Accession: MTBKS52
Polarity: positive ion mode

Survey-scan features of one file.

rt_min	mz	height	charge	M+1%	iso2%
15.87	933.612	5.8e1	-	-	-
15.87	940.568	5.0e1	-	-	-
15.87	609.603	4.7e1	-	-	-
15.87	569.565	4.4e1	-	-	-
15.87	589.542	4.4e1	-	-	-
15.87	672.632	4.3e1	-	-	-
15.87	141.979	4.2e1	-	-	-
15.87	513.510	2.5e1	-	-	-
15.87	559.506	1.9e1	-	-	-
15.88	664.666	6.0e1	-	-	-
15.88	496.477	5.7e1	-	-	-
15.88	644.600	5.5e1	-	-	-
15.88	546.487	4.7e1	-	-	-
15.88	1006.565	4.4e1	-	-	-
15.88	629.567	3.0e1	-	-	-
15.89	603.561	5.2e1	-	-	-
15.89	631.597	4.3e1	-	-	-
15.89	635.618	4.2e1	-	-	-
15.89	506.465	4.2e1	-	-	-
15.89	615.550	3.1e1	-	-	-
15.89	518.461	3.0e1	-	-	-
15.89	597.612	2.9e1	-	-	-
15.89	143.068	2.8e1	-	-	-
15.89	413.264	2.6e1	-	-	-
15.89	490.428	1.2e1	-	-	-
15.90	652.650	5.7e1	-	-	-
15.90	140.993	4.6e1	-	-	-
15.90	653.678	2.8e1	-	-	-
15.90	476.402	1.1e1	-	-	-
15.90	634.878	1.1e1	-	-	-
15.91	605.567	5.2e1	-	-	-
15.91	494.466	5.1e1	-	-	-
15.91	617.575	4.8e1	-	-	-
15.91	637.640	4.2e1	-	-	-
15.91	561.506	3.1e1	-	-	-
15.91	732.730	2.3e1	-	-	-
15.91	614.562	6.4e1	-	-	-
15.91	546.495	4.9e1	-	-	-
15.91	1005.549	4.5e1	-	-	-
15.91	647.630	4.3e1	-	-	-
15.91	482.471	3.8e1	-	-	-
15.91	527.521	3.6e1	-	-	-
15.91	625.626	3.6e1	-	-	-
15.91	661.639	3.4e1	-	-	-
15.91	500.512	2.8e1	-	-	-
15.92	607.588	6.5e1	-	-	-
15.92	658.622	5.8e1	-	-	-
15.92	690.678	5.0e1	-	-	-
15.92	645.598	3.1e1	-	-	-
15.92	911.522	2.5e1	-	-	-
15.92	685.665	1.8e1	-	-	-
15.93	642.583	4.9e1	-	-	-
15.93	553.548	4.8e1	-	-	-
15.93	597.592	4.2e1	-	-	-
15.93	702.684	3.7e1	-	-	-
15.93	677.650	2.9e1	-	-	-
15.93	718.708	2.9e1	-	-	-
15.93	384.325	2.1e1	-	-	-
15.94	666.666	4.9e1	-	-	-
15.94	569.574	4.7e1	-	-	-
15.94	182.961	3.5e1	-	-	-
15.94	407.329	3.4e1	-	-	-
15.94	665.672	3.1e1	-	-	-
15.94	103.955	2.6e1	-	-	-
15.94	675.662	2.4e1	-	-	-
15.94	619.437	1.8e1	-	-	-
15.94	115.963	1.7e1	-	-	-
15.95	664.656	6.9e1	-	-	-
15.95	674.643	5.0e1	-	-	-
15.95	577.546	4.9e1	-	-	-
15.95	383.305	4.6e1	-	-	-
15.95	601.546	4.2e1	-	-	-
15.95	561.518	3.8e1	-	-	-
15.95	145.957	2.8e1	-	-	-
15.95	701.685	1.6e1	-	-	-
15.95	136.018	1.2e1	-	-	-
15.96	510.496	6.1e1	-	-	-
15.96	678.680	4.5e1	-	-	-
15.96	547.494	3.2e1	-	-	-
15.96	397.285	3.2e1	-	-	-
15.96	700.654	3.0e1	-	-	-
15.96	497.480	2.2e1	-	-	-
15.96	799.529	2.1e1	-	-	-
15.96	306.892	1.4e1	-	-	-
15.97	441.315	5.8e1	-	-	-
15.97	658.614	5.4e1	-	-	-
15.97	600.539	5.0e1	-	-	-
15.97	498.495	4.5e1	-	-	-
15.97	691.665	2.2e1	-	-	-
15.97	758.750	1.8e1	-	-	-
15.97	436.377	1.8e1	-	-	-
15.97	442.868	1.3e1	-	-	-
15.97	520.474	5.6e1	-	-	-
15.97	146.981	4.1e1	-	-	-
15.97	670.623	4.1e1	-	-	-
15.97	143.068	2.3e1	-	-	-
15.98	526.523	7.3e1	-	-	-
15.99	534.493	7.2e1	-	-	-
15.99	581.569	6.2e1	-	-	-
15.99	544.485	3.3e1	-	-	-
15.99	629.580	2.7e1	-	-	-
15.99	490.423	1.5e1	-	-	-
16.00	579.559	6.3e1	-	-	-
16.00	512.511	6.2e1	-	-	-
16.00	586.530	5.2e1	-	-	-
16.00	621.598	5.1e1	-	-	-
16.00	569.566	4.4e1	-	-	-
16.00	542.548	4.0e1	-	-	-
16.00	651.641	3.9e1	-	-	-
16.00	661.642	3.9e1	-	-	-
16.00	597.606	3.9e1	-	-	-
16.00	665.658	3.4e1	-	-	-
16.00	513.525	2.3e1	-	-	-
16.00	691.692	2.1e1	-	-	-
16.01	624.615	7.1e1	-	-	-
16.01	575.519	4.0e1	-	-	-
16.01	615.551	3.5e1	-	-	-
16.01	679.681	2.8e1	-	-	-
16.01	105.957	1.3e1	-	-	-
16.02	614.553	4.6e1	-	-	-
16.02	511.491	3.1e1	-	-	-
16.02	521.480	2.5e1	-	-	-
16.02	531.448	2.4e1	-	-	-
16.02	101.005	1.4e1	-	-	-
16.02	595.587	5.8e1	-	-	-
16.02	637.633	5.1e1	-	-	-
16.02	572.515	4.1e1	-	-	-
16.02	570.588	3.3e1	-	-	-
16.02	732.717	2.4e1	-	-	-
16.02	142.989	2.0e1	-	-	-
16.03	587.523	2.8e1	-	-	-
16.03	497.486	2.7e1	-	-	-
16.03	265.959	2.4e1	-	-	-
16.03	468.454	2.2e1	-	-	-
16.03	355.268	1.1e1	-	-	-
16.04	664.660	6.6e1	1	47	-
16.04	143.960	6.1e1	-	-	-
16.04	607.582	5.8e1	-	-	-
16.04	672.635	4.3e1	-	-	-
16.04	698.644	3.1e1	-	-	-
16.04	585.502	2.8e1	-	-	-
16.04	504.448	2.6e1	-	-	-
16.04	443.341	2.3e1	-	-	-
16.04	293.287	1.8e1	-	-	-
16.05	560.506	6.5e1	-	-	-
16.05	510.494	5.8e1	-	-	-
16.05	546.500	5.1e1	-	-	-
16.05	688.672	4.6e1	-	-	-
16.05	647.626	4.3e1	-	-	-
16.05	367.279	3.9e1	-	-	-
16.05	498.501	3.9e1	1	43	-
16.05	494.467	3.4e1	-	-	-
16.05	484.472	3.1e1	-	-	-
16.05	684.638	2.9e1	-	-	-
16.06	144.980	7.3e1	-	-	-
16.06	635.627	5.2e1	-	-	-
16.06	586.523	4.8e1	-	-	-
16.06	520.485	4.7e1	-	-	-
16.06	746.744	1.8e1	-	-	-
16.06	685.420	1.5e1	-	-	-
16.07	522.496	6.9e1	-	-	-
16.07	642.576	4.8e1	-	-	-
16.07	611.626	4.0e1	-	-	-
16.07	531.383	1.9e1	-	-	-
16.07	129.986	1.7e1	-	-	-
16.07	341.267	1.5e1	-	-	-
16.08	567.558	6.5e1	-	-	-
16.08	652.655	5.6e1	-	-	-
16.08	430.909	3.8e1	-	-	-
16.08	413.269	3.8e1	-	-	-
16.08	500.510	2.9e1	-	-	-
16.08	514.524	2.9e1	-	-	-
16.08	643.605	2.9e1	-	-	-
16.08	559.503	2.4e1	-	-	-
16.08	486.502	2.1e1	-	-	-
16.08	579.554	6.1e1	-	-	-
16.08	141.974	4.6e1	-	-	-
16.08	670.603	3.9e1	-	-	-
16.08	541.536	3.4e1	-	-	-
16.08	458.463	1.6e1	-	-	-
16.09	607.592	6.6e1	-	-	-
16.09	609.608	4.6e1	-	-	-
16.09	939.580	2.7e1	-	-	-
16.09	513.508	2.6e1	-	-	-
16.10	534.495	6.0e1	-	-	-
16.10	546.485	4.7e1	-	-	-
16.10	558.503	3.6e1	-	-	-
16.10	691.665	3.1e1	-	-	-
16.10	684.621	2.9e1	-	-	-
16.10	485.356	2.0e1	-	-	-
16.11	650.645	7.3e1	1	50	-
16.11	644.602	6.8e1	-	-	-
16.11	609.598	5.7e1	-	-	-
16.11	577.539	4.6e1	-	-	-
16.11	692.684	4.5e1	-	-	-
16.11	575.522	4.4e1	-	-	-
16.11	563.521	4.2e1	-	-	-
16.11	265.967	3.1e1	-	-	-
16.11	498.883	2.4e1	-	-	-
16.12	629.567	3.3e1	-	-	-
16.12	687.659	2.7e1	-	-	-
16.13	526.523	6.6e1	1	50	-
16.13	619.592	6.1e1	-	-	-
16.13	595.593	6.0e1	-	-	-
16.13	676.663	6.0e1	-	-	-
16.13	678.674	5.8e1	-	-	-
16.13	508.477	5.1e1	-	-	-
16.13	556.574	4.3e1	-	-	-
16.13	671.623	1.9e1	-	-	-
16.13	579.564	6.9e1	-	-	-
16.13	522.490	6.5e1	-	-	-
16.13	605.576	5.4e1	-	-	-
16.13	100.505	4.7e1	-	-	-
16.13	688.665	4.5e1	-	-	-
16.13	625.641	3.2e1	-	-	-
16.13	716.693	2.6e1	-	-	-
16.14	553.541	5.5e1	-	-	-
16.14	621.597	5.3e1	-	-	-
16.14	496.486	4.9e1	-	-	-
16.14	690.667	4.8e1	-	-	-
16.14	635.619	4.6e1	-	-	-
16.14	700.660	3.4e1	-	-	-
16.14	720.696	2.4e1	-	-	-
16.14	559.483	2.0e1	-	-	-
16.14	483.469	2.0e1	-	-	-
16.14	110.016	1.5e1	-	-	-
16.15	588.548	7.2e1	-	-	-
16.15	650.656	7.1e1	-	-	-
16.15	656.600	4.3e1	-	-	-
16.15	484.483	3.4e1	-	-	-
16.15	103.958	2.5e1	-	-	-
16.15	740.706	2.0e1	-	-	-
16.15	421.330	1.4e1	-	-	-
16.16	569.577	5.8e1	-	-	-
16.16	674.650	5.7e1	-	-	-
16.16	658.611	5.1e1	-	-	-
16.16	589.534	5.0e1	-	-	-
16.16	577.549	4.6e1	-	-	-
16.16	670.621	4.2e1	-	-	-
16.16	186.979	2.0e1	-	-	-
16.17	581.578	5.7e1	-	-	-
16.17	614.559	5.0e1	-	-	-
16.17	525.511	3.9e1	-	-	-
16.17	640.583	3.4e1	-	-	-
16.17	597.619	2.8e1	-	-	-
16.17	470.458	2.4e1	-	-	-
16.17	504.443	1.8e1	-	-	-
16.18	522.492	6.9e1	-	-	-
16.18	570.578	4.4e1	-	-	-
16.18	572.519	3.8e1	-	-	-
16.18	615.554	3.4e1	-	-	-
16.18	669.602	2.2e1	-	-	-
16.18	407.336	2.1e1	-	-	-
16.18	499.494	1.8e1	-	-	-
16.18	507.451	1.7e1	-	-	-
16.18	136.021	1.5e1	-	-	-
16.18	170.098	1.1e1	-	-	-
16.19	603.564	4.6e1	-	-	-
16.19	617.572	4.4e1	-	-	-
16.19	661.635	4.3e1	-	-	-
16.19	637.632	3.4e1	-	-	-
16.19	645.612	3.3e1	-	-	-
16.19	573.510	3.2e1	-	-	-
16.19	675.653	3.0e1	-	-	-
16.19	802.768	1.5e1	-	-	-
16.19	666.670	5.0e1	-	-	-
16.19	413.267	2.9e1	-	-	-
16.19	468.455	2.2e1	-	-	-
16.19	458.473	1.3e1	-	-	-
16.20	508.477	5.3e1	-	-	-
16.20	319.297	4.6e1	-	-	-
16.20	184.984	4.2e1	-	-	-
16.20	631.595	4.1e1	-	-	-
16.20	537.508	3.5e1	-	-	-
16.20	702.860	2.2e1	-	-	-
16.20	746.752	1.4e1	-	-	-
16.21	662.640	6.7e1	-	-	-
16.21	586.533	4.6e1	-	-	-
16.21	665.681	2.8e1	-	-	-
16.21	689.675	2.8e1	-	-	-
16.21	533.471	2.1e1	-	-	-
16.21	450.393	1.8e1	-	-	-
16.22	662.651	6.5e1	-	-	-
16.22	551.525	5.3e1	-	-	-
16.22	611.638	3.8e1	-	-	-
16.22	570.588	3.2e1	-	-	-
16.22	659.629	2.7e1	-	-	-
16.22	683.603	1.8e1	-	-	-
16.22	504.460	1.7e1	-	-	-
16.22	1005.566	1.4e1	-	-	-
16.23	602.554	6.9e1	-	-	-
16.23	588.538	6.8e1	-	-	-
16.23	534.490	5.8e1	-	-	-
16.23	702.682	4.2e1	-	-	-
16.23	523.498	3.0e1	-	-	-
16.23	470.465	2.4e1	-	-	-
16.24	652.654	7.0e1	-	-	-
16.24	593.575	6.7e1	-	-	-
16.24	638.635	6.4e1	-	-	-
16.24	574.520	6.1e1	-	-	-
16.24	623.622	4.8e1	-	-	-
16.24	656.612	4.0e1	-	-	-
16.24	680.676	3.8e1	-	-	-
16.24	684.624	3.0e1	-	-	-
16.24	679.673	2.9e1	-	-	-
16.24	469.918	2.0e1	-	-	-
16.24	738.690	1.7e1	-	-	-
16.24	781.535	1.2e1	-	-	-
16.24	157.082	6.7e1	-	-	-
16.24	581.576	6.6e1	-	-	-
16.24	642.585	5.5e1	-	-	-
16.24	619.580	5.4e1	-	-	-
16.24	520.479	4.9e1	-	-	-
16.24	146.982	3.3e1	-	-	-
16.24	689.659	2.7e1	-	-	-
16.24	712.648	2.5e1	-	-	-
16.24	543.544	2.4e1	-	-	-
16.24	657.598	2.2e1	-	-	-
16.25	628.569	5.6e1	-	-	-
16.25	714.679	2.7e1	-	-	-
16.25	407.326	2.6e1	-	-	-
16.25	752.706	1.9e1	-	-	-
16.25	500.511	1.9e1	-	-	-
16.25	399.297	1.9e1	-	-	-
16.26	577.541	5.1e1	-	-	-
16.26	649.635	4.7e1	-	-	-
16.26	507.460	2.0e1	-	-	-
16.26	782.563	1.5e1	-	-	-
16.27	690.685	5.4e1	-	-	-
16.27	591.561	4.9e1	-	-	-
16.27	688.655	4.2e1	-	-	-
16.27	532.475	3.9e1	-	-	-
16.27	484.482	3.4e1	-	-	-
16.27	184.981	3.2e1	-	-	-
16.27	141.955	2.5e1	-	-	-
16.27	145.955	2.4e1	-	-	-
16.27	421.329	2.2e1	-	-	-
16.27	341.268	1.9e1	-	-	-
16.27	663.446	1.7e1	-	-	-
16.28	664.662	6.2e1	-	-	-
16.28	666.681	5.2e1	-	-	-
16.28	645.603	3.5e1	-	-	-
16.29	670.619	3.8e1	-	-	-
16.29	443.311	1.7e1	-	-	-
16.29	497.473	1.6e1	-	-	-
16.30	633.145	3.5e1	-	-	-
16.30	434.319	3.0e1	-	-	-
16.30	612.525	2.4e1	-	-	-
16.30	721.702	1.3e1	-	-	-
16.30	565.542	5.9e1	-	-	-
16.30	628.578	4.4e1	-	-	-
16.30	184.985	3.6e1	-	-	-
16.30	698.650	2.8e1	-	-	-
16.31	652.666	5.8e1	-	-	-
16.31	496.476	4.6e1	-	-	-
16.31	546.493	4.2e1	-	-	-
16.31	665.670	3.6e1	-	-	-
16.31	587.515	2.8e1	-	-	-
16.31	659.617	2.5e1	-	-	-
16.31	566.893	2.5e1	-	-	-
16.31	427.300	2.5e1	-	-	-
16.31	519.447	1.9e1	-	-	-
16.32	510.491	5.6e1	-	-	-
16.32	678.675	5.5e1	-	-	-
16.32	647.623	5.4e1	-	-	-
16.32	635.621	4.8e1	-	-	-
16.32	535.507	3.5e1	-	-	-
16.32	685.627	2.4e1	-	-	-
16.32	336.320	2.2e1	-	-	-
16.32	726.680	2.1e1	-	-	-
16.32	500.512	2.1e1	-	-	-
16.33	621.610	5.9e1	-	-	-
16.33	666.644	5.7e1	-	-	-
16.33	586.519	4.4e1	-	-	-
16.33	663.652	3.4e1	-	-	-
16.33	528.539	2.7e1	-	-	-
16.34	638.644	6.2e1	-	-	-
16.34	572.506	3.9e1	-	-	-
16.34	494.465	3.8e1	-	-	-
16.34	615.535	3.0e1	-	-	-
16.34	490.421	1.5e1	-	-	-
16.34	147.932	1.1e1	-	-	-
16.35	607.590	5.6e1	-	-	-
16.35	623.611	4.6e1	-	-	-
16.35	690.679	4.4e1	-	-	-
16.35	780.540	4.4e1	-	-	-
16.35	649.634	4.3e1	-	-	-
16.35	553.536	3.9e1	-	-	-
16.35	689.655	3.2e1	-	-	-
16.35	651.643	3.1e1	-	-	-
16.35	509.484	2.9e1	-	-	-
16.35	643.594	2.5e1	-	-	-
16.35	694.715	2.5e1	-	-	-
16.35	430.908	5.6e1	-	-	-
16.35	631.583	4.5e1	-	-	-
16.35	499.500	2.6e1	-	-	-
16.35	766.702	1.3e1	-	-	-
16.36	602.552	6.8e1	-	-	-
16.36	520.476	4.6e1	-	-	-
16.36	647.612	4.2e1	-	-	-
